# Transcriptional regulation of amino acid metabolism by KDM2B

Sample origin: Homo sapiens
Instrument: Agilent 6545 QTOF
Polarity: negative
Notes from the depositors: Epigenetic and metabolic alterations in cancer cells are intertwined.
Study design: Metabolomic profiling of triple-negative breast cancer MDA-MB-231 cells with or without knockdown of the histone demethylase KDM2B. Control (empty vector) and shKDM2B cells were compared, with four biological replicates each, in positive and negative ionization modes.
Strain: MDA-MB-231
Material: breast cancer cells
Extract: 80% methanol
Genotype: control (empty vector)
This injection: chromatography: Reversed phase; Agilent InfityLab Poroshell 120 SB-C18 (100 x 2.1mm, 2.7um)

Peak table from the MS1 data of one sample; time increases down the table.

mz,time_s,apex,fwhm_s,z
376.0666,181,5.5e4,4,-
215.0669,181,4.6e4,5,-
287.0283,181,4.2e4,5,-
251.0502,181,4.0e4,5,-
667.1719,181,9.1e4,5,1
449.1053,181,4.9e4,5,1
489.1294,182,4.3e4,5,1
260.0208,183,3.0e5,5,1
160.0605,183,1.4e5,5,-
245.1142,183,7.9e4,4,1
187.1081,183,6.8e4,4,-
251.9886,183,5.2e4,4,1
221.9021,183,4.9e4,3,-
320.8925,183,4.0e4,5,-
407.0571,183,3.9e4,4,-
316.8979,183,3.5e5,6,1
385.0743,183,3.0e5,4,1
224.0225,183,2.1e5,5,-
158.0448,183,1.6e5,3,-
249.9924,183,1.4e5,5,-
290.0102,183,1.1e5,5,-
306.0269,183,8.1e4,3,-
218.0297,183,7.7e4,5,-
296.0254,183,5.9e4,5,-
291.9584,183,5.2e4,5,-
255.0294,183,5.2e4,4,-
276.0355,183,4.5e4,5,-
228.0099,184,1.5e5,5,-
356.8695,184,1.3e5,6,1
230.0068,184,4.8e4,5,-
174.0761,184,9.2e4,2,-
294.1099,185,4.4e4,4,-
247.0391,185,4.9e4,11,-
147.0096,186,1.3e5,6,-
295.0965,186,5.1e4,5,-
396.0637,187,1.0e5,4,1
540.1507,187,1.0e5,5,1
382.0693,187,4.7e4,4,1
373.0995,187,1.2e5,4,1
428.2156,187,3.7e4,5,1
